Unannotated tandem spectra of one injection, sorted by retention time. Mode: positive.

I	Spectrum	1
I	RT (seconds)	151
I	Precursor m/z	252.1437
m/z;relative abundance
145.085;999
252.148;234
90.976;195
236.117;190
101.058;162
137.061;162
105.075;160
179.043;151
217.109;143
241.052;140
216.928;135
206.027;132
235.162;127
146.091;121

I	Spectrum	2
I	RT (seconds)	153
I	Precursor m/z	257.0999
m/z;relative abundance
257.099;999
239.128;108
146.091;75
167.062;55
143.084;54
107.964;53
171.121;53
81.065;48
145.117;48
189.125;45
167.085;43
145.085;32
221.138;30
255.128;27

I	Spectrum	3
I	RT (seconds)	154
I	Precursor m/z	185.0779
m/z;relative abundance
185.078;999
160.973;189
127.111;182
166.980;160
179.920;160
140.997;157
113.018;151
145.950;151
134.898;138
127.090;129
115.977;97
167.124;35

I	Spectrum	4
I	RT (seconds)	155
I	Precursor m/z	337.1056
m/z;relative abundance
337.107;999
292.132;479
320.292;462
225.039;446
133.090;438
319.283;421
123.124;405
206.081;405
97.991;396
291.120;388
180.056;371
321.314;371
188.881;363
152.106;355

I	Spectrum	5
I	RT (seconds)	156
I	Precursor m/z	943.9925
m/z;relative abundance
943.992;999
943.981;876
661.247;514
411.000;380
209.082;362
572.812;356
490.076;315
738.405;315
603.026;310
498.975;292
549.088;286
714.184;269
185.114;263
356.956;263

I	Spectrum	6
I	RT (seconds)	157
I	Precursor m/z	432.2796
m/z;relative abundance
415.254;999
432.284;578
186.091;305
416.256;272
237.084;230
393.135;224
329.054;201
89.063;182
287.169;172
253.056;169
268.164;169
133.085;162
233.072;162
257.098;149

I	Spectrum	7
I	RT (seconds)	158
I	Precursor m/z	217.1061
m/z;relative abundance
145.087;999
217.109;445
184.117;342
111.045;331
201.186;310
167.049;233
213.957;228
194.948;223

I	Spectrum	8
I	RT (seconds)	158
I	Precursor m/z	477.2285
m/z;relative abundance
459.279;999
477.233;651
459.383;623
185.078;614
317.134;578
315.062;550
459.818;532
303.186;522
460.292;495
177.109;477
252.882;467
183.015;431
240.228;431
457.310;431

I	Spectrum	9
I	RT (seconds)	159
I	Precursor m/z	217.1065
m/z;relative abundance
217.106;999
145.085;758
92.044;649
193.010;608
145.062;558
201.190;549
195.073;541
157.119;475
91.036;466
146.089;466
171.105;466
200.005;466
103.039;458
191.008;425

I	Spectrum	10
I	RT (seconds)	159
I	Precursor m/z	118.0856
m/z;relative abundance
118.086;999
102.010;148

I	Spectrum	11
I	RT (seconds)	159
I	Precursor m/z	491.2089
m/z;relative abundance
257.100;999
228.083;226
131.070;216
167.065;216
258.114;201
259.100;194
387.069;190
375.798;180
396.061;180
463.342;180
309.078;165
445.078;165
272.974;147
237.026;144

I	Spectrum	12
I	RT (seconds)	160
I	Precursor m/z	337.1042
m/z;relative abundance
337.105;999
319.282;560
170.973;408
321.222;372
142.980;347
231.065;335
329.180;329
185.079;323
261.040;317
296.885;317
278.099;305
238.936;286
263.113;286
293.119;286

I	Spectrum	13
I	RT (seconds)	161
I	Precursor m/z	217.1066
m/z;relative abundance
217.111;999
145.086;572
170.108;486
91.038;460
141.101;406
193.129;385
117.057;315
201.185;289
123.040;235
201.154;230
181.119;208
153.138;203
165.011;198
103.077;139

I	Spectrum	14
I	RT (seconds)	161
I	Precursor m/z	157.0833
m/z;relative abundance
157.083;999
142.488;203

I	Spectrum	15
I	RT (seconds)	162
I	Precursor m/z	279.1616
m/z;relative abundance
149.023;999
233.233;890
204.114;836
234.133;745
239.096;672
119.081;654
237.099;618
271.891;581
111.973;509
196.980;509
250.935;491
149.101;345

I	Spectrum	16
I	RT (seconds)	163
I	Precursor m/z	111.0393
m/z;relative abundance
99.013;999
87.006;441

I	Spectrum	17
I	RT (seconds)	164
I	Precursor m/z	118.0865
m/z;relative abundance
118.086;999
118.127;187

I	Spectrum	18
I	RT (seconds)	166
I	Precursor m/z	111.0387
m/z;relative abundance
99.002;999
87.004;950
96.008;755
79.018;743
105.014;670
88.019;280

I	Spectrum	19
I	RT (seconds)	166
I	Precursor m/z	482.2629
m/z;relative abundance
482.264;999
224.059;165
425.256;152
240.947;122
303.145;119
340.218;119
467.231;116
345.013;114
257.143;100
329.205;100
358.193;95
479.136;92
453.285;87
370.993;84

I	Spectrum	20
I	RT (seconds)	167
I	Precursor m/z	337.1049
m/z;relative abundance
337.101;999
151.095;362
89.061;331
210.127;295
313.142;295
314.132;285
315.165;274
319.194;269
156.955;264
207.047;254
271.102;243
278.102;228
319.276;223
316.182;217

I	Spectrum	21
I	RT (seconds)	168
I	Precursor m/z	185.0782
m/z;relative abundance
185.077;999
109.105;231
126.091;144
166.164;144
162.006;135
124.081;121
140.068;113
169.153;110
141.091;102
100.985;65

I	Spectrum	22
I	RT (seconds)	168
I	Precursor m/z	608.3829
m/z;relative abundance
133.087;999
526.505;685
591.362;668
134.085;528
223.046;520
589.346;495
133.103;487
514.824;479
186.081;471
457.328;471
372.230;446
590.620;446
275.156;413
411.238;413

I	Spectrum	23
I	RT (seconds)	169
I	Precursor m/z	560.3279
m/z;relative abundance
543.295;999
133.088;550
560.331;461
544.302;302
545.300;290
199.100;257
339.236;253
257.098;249
87.056;245
257.138;245
240.142;236
267.006;232
537.376;232
365.131;224

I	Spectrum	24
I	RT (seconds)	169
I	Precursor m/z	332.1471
m/z;relative abundance
149.058;999
148.943;353
211.183;302
321.199;292
197.111;269
182.065;259
187.085;245
231.089;245
307.163;240
138.136;231
239.059;226
275.163;221
317.761;221
257.143;207

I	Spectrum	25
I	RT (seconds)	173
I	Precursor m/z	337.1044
m/z;relative abundance
337.107;999
188.106;783
277.089;783
199.129;762
313.161;690
101.936;679
314.143;679
315.190;679
221.141;669
89.059;639
247.121;639
166.089;608
271.099;536
291.131;525

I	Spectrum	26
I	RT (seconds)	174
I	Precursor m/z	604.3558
m/z;relative abundance
604.350;999
587.327;467
588.337;361
135.002;351
99.120;311
99.058;301
420.233;296
133.085;291
155.078;291
252.077;276
437.257;276
201.162;261
179.123;256
545.308;246

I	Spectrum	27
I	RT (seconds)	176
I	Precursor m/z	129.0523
m/z;relative abundance
129.051;999
84.000;385

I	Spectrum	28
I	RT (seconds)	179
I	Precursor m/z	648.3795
m/z;relative abundance
648.372;999
631.358;582
133.086;380
519.068;348
283.174;321
275.064;289
485.988;280
237.078;270
419.243;270
125.059;257
331.207;257
331.167;238
394.275;234
543.304;220

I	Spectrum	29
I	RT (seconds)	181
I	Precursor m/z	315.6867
m/z;relative abundance
149.057;999
188.105;580
290.992;400
293.139;395
254.297;370
144.078;341
314.142;336
294.141;317
133.087;312
257.101;292
163.032;288
254.139;288
231.004;278
307.170;273

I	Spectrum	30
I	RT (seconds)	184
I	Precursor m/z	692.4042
m/z;relative abundance
692.399;999
133.087;709
155.066;548
99.043;491
295.198;475
492.950;475
531.516;459
481.201;451
89.072;443
675.387;443
605.213;435
497.897;419
327.232;395
87.043;370

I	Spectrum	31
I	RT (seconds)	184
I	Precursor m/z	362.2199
m/z;relative abundance
221.137;999
188.098;985
360.162;972
177.109;945
165.090;877
254.151;837
124.019;823
211.172;769
351.195;769
164.075;742
163.080;715
199.120;715
232.076;688
226.952;648

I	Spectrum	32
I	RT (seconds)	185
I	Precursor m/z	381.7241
m/z;relative abundance
133.086;999
373.211;887
144.082;749
243.165;629
313.220;620
188.106;568
219.050;551
134.092;542
267.081;534
208.104;517
309.082;500
373.244;500
243.044;491
374.219;474

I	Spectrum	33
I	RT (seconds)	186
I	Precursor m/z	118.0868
m/z;relative abundance
118.087;999
101.003;205

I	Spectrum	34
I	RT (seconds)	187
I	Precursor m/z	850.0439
m/z;relative abundance
807.998;999
583.972;370
850.047;326
685.030;299
185.079;281
231.936;277
331.214;272
347.165;272
391.932;272
282.967;263
543.990;254
639.258;241
323.152;236
359.960;227

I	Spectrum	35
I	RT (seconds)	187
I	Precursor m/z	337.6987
m/z;relative abundance
164.105;999
109.064;972
297.697;946
321.236;906
313.146;892
321.168;839
277.102;812
193.071;786
272.803;759
151.015;732
318.693;706
134.078;666
297.238;639
237.148;626

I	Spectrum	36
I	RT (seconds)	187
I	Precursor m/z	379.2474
m/z;relative abundance
243.149;999
362.224;976
230.108;839
250.080;747
177.112;633
372.192;633
276.268;534
176.106;526
89.058;503
221.141;488
122.065;480
203.073;442
204.080;442
119.959;420

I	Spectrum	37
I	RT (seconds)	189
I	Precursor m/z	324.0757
m/z;relative abundance
257.055;999
121.027;831
266.062;357
176.984;325
195.009;271
302.045;243
227.030;239
177.989;203
278.069;203
281.117;200
209.015;193
177.002;185
198.986;182
245.038;182

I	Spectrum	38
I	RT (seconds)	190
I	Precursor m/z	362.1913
m/z;relative abundance
362.190;999
155.099;407
121.030;234
210.119;234
102.065;231
351.687;194
186.062;191
211.105;176
340.086;176
339.232;166
133.084;160
163.075;160
213.028;160
151.098;154

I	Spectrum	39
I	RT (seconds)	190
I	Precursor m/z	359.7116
m/z;relative abundance
351.198;999
221.134;972
327.167;651
232.078;633
123.046;616
155.099;598
133.092;589
341.221;589
166.087;553
351.705;553
177.931;544
144.070;535
177.107;535
188.105;490

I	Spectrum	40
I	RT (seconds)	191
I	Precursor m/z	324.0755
m/z;relative abundance
121.028;999
257.057;940
266.063;818
191.003;579
209.009;306
199.043;260
229.764;223
257.873;210
275.070;210
297.000;200
210.015;197
209.180;181
235.019;181
176.984;177

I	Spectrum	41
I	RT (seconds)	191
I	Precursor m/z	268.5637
m/z;relative abundance
121.029;999
257.053;508
267.058;482
224.950;327
202.046;305
176.985;296
195.123;287
194.993;283
258.071;270
229.216;256
95.061;252
226.088;248
245.134;243
199.040;234

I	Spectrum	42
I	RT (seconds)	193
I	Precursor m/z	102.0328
m/z;relative abundance
88.024;999
84.958;703
100.038;544
79.014;482
97.026;482
98.025;434
88.043;420
89.932;303

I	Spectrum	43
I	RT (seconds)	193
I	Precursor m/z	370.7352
m/z;relative abundance
89.059;999
133.087;570
221.134;562
177.113;476
362.722;358
286.193;342
210.116;319
155.099;291
124.080;279
175.099;279
199.132;248
102.067;244
275.153;240
333.043;236

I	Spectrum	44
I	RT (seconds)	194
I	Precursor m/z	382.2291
m/z;relative abundance
124.078;999
210.116;972
232.133;932
374.731;932
203.175;919
373.206;906
373.718;866
89.064;853
331.225;799
333.210;799
265.177;759
351.203;759
364.310;759
243.146;746

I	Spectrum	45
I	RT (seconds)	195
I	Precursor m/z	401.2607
m/z;relative abundance
155.097;999
384.237;932
221.134;656
384.745;485
177.108;462
257.127;462
265.161;462
118.094;455
168.130;455
395.223;455
351.225;432
271.167;425
362.726;425
395.722;418

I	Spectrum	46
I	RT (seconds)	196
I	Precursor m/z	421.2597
m/z;relative abundance
133.087;999
406.258;878
89.055;620
178.119;596
313.199;580
287.172;556
337.112;548
160.998;540
404.721;532
384.246;516
414.769;516
415.233;508
396.172;467
319.219;443

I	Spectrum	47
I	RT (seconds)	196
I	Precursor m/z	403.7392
m/z;relative abundance
395.230;999
166.089;532
133.086;429
89.060;390
276.155;309
381.201;289
254.141;270
177.108;254
392.752;245
243.149;227
144.076;192
245.059;186
393.258;181
167.096;163

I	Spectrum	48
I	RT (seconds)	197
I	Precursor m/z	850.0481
m/z;relative abundance
808.005;999
850.039;659
544.025;357
809.007;306
484.810;273
411.944;252
471.962;252
810.031;248
254.967;239
809.124;201
225.932;197
348.975;197
524.964;197
299.931;193

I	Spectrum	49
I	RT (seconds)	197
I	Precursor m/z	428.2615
m/z;relative abundance
89.060;999
177.111;884
155.098;663
133.086;590
107.067;565
199.123;540
103.041;532
221.141;516
186.914;459
341.220;450
418.234;450
281.978;434
389.059;410
313.199;393

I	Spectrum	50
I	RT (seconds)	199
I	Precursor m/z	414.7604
m/z;relative abundance
89.060;999
133.086;785
221.142;690
199.129;666
406.253;636
177.112;624
144.078;505
222.159;494
212.126;422
124.079;416
90.978;399
210.116;399
243.151;399
155.101;387

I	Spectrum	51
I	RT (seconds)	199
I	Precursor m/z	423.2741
m/z;relative abundance
406.240;999
414.769;800
133.088;698
89.058;691
221.138;668
417.743;668
415.253;654
177.109;624
188.112;588
406.747;573
87.047;558
171.137;529
199.123;514
384.726;492

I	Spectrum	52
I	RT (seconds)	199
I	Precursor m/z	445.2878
m/z;relative abundance
133.085;999
436.775;902
188.101;854
177.108;682
415.179;523
439.780;482
255.122;455
124.081;448
303.180;427
287.213;413
340.178;413
363.185;413
414.761;407
291.114;393

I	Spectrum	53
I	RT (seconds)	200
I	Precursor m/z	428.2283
m/z;relative abundance
428.232;999
166.089;607
188.105;461
417.243;375
133.085;345
189.114;335
177.113;325
418.234;309
417.748;282
210.112;256
144.078;249
155.095;246
101.063;239
175.095;219

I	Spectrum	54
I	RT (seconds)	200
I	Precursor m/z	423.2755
m/z;relative abundance
221.140;999
417.243;811
133.084;731
217.206;537
210.112;523
406.246;503
89.063;496
174.075;490
221.067;490
409.177;483
199.123;463
87.045;442
415.263;436
155.092;429

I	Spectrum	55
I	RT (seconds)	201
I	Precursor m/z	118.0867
m/z;relative abundance
118.085;999
100.076;186

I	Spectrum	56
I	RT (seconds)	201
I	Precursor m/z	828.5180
m/z;relative abundance
825.971;999
185.084;536
355.913;527
417.210;527
359.131;509
509.111;472
582.925;454
825.362;454
272.879;436
133.083;427
469.947;427
693.940;409
826.997;400
812.483;372

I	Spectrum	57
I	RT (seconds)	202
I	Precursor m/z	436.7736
m/z;relative abundance
89.057;999
133.085;727
255.153;532
199.126;340
428.266;315
230.213;257
394.228;247
102.069;238
429.266;220
155.098;216
309.687;210
435.210;210
178.120;201
230.159;198

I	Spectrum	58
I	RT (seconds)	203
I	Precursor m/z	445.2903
m/z;relative abundance
428.258;999
133.086;916
439.249;893
436.774;817
177.112;589
210.115;479
232.132;429
428.764;414
439.761;330
239.153;327
437.269;319
395.226;311
102.067;289
222.079;281

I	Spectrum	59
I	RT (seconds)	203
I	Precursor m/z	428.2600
m/z;relative abundance
177.110;999
243.149;811
311.060;471
133.087;459
336.853;446
406.243;434
261.133;415
90.068;408
100.989;408
297.800;408
89.061;402
111.074;402
186.119;402
153.025;390

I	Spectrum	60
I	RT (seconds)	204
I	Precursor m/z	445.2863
m/z;relative abundance
133.085;999
177.115;926
89.059;798
437.282;765
437.775;653
344.241;628
205.135;580
102.068;572
175.097;564
384.239;564
436.774;564
439.765;548
438.287;540
90.062;524

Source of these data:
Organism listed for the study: Homo sapiens
Acquired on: maXis
Study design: Personal beauty products brought in by volunteers were analysed by LC-MS/MS to catalogue ingredients that later appear on skin. The products were sampled before the study (T0) and when volunteers returned to their normal routine (weeks 7-9). Each run is one product from one volunteer.
Sample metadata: material: personal beauty product; method: UPLC-Q-TOF maXis positive mode
Project: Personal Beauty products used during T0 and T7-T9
